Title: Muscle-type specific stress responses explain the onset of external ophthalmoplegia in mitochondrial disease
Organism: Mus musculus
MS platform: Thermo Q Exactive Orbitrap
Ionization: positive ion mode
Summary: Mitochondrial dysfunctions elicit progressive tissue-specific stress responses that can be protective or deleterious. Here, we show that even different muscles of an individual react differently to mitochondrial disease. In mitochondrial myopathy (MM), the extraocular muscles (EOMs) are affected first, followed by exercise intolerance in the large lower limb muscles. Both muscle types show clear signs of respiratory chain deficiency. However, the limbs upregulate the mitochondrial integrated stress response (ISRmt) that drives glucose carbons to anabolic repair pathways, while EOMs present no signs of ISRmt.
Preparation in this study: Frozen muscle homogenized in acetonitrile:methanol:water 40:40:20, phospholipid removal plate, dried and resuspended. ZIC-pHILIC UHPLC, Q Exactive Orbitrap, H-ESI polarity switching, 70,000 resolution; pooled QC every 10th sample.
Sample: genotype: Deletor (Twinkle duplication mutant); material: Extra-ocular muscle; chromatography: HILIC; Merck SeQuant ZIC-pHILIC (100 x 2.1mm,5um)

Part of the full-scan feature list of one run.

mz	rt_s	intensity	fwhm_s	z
227.139	396	4.0e5	41	-
404.218	396	3.8e5	21	-
150.063	396	1.6e5	14	-
236.141	396	1.4e5	20	-
79.054	396	1.2e5	14	-
133.061	396	1.1e5	25	-
194.048	396	9.1e4	10	-
216.054	396	7.9e4	21	-
166.257	396	7.6e4	12	-
138.084	397	1.8e6	28	-
83.049	397	1.3e6	18	-
112.076	397	3.4e5	27	-
105.074	397	2.7e5	37	-
206.102	397	1.9e5	27	-
410.217	397	1.4e5	10	-
80.049	397	1.3e5	34	-
300.157	397	1.1e5	12	-
166.069	397	1.0e5	13	-
214.099	397	9.9e4	42	-
164.107	397	8.2e4	18	-
86.071	397	7.8e4	12	-
159.063	398	7.4e5	22	-
318.191	398	6.6e5	26	-
89.060	398	4.0e5	34	-
231.161	398	2.3e5	13	-
541.147	398	1.7e5	12	-
191.089	398	9.6e4	15	-
176.092	398	9.2e4	25	-
253.144	398	8.5e4	19	-
136.062	399	1.5e6	11	-
192.160	399	4.8e5	5	-
139.098	399	4.3e5	22	-
303.122	399	4.0e5	27	-
311.101	399	2.2e5	15	-
126.066	399	2.1e5	7	-
55.055	399	1.3e5	6	-
319.096	401	3.7e5	30	-
221.092	401	2.3e5	16	-
331.002	401	1.8e5	7	-
295.124	401	1.7e5	19	-
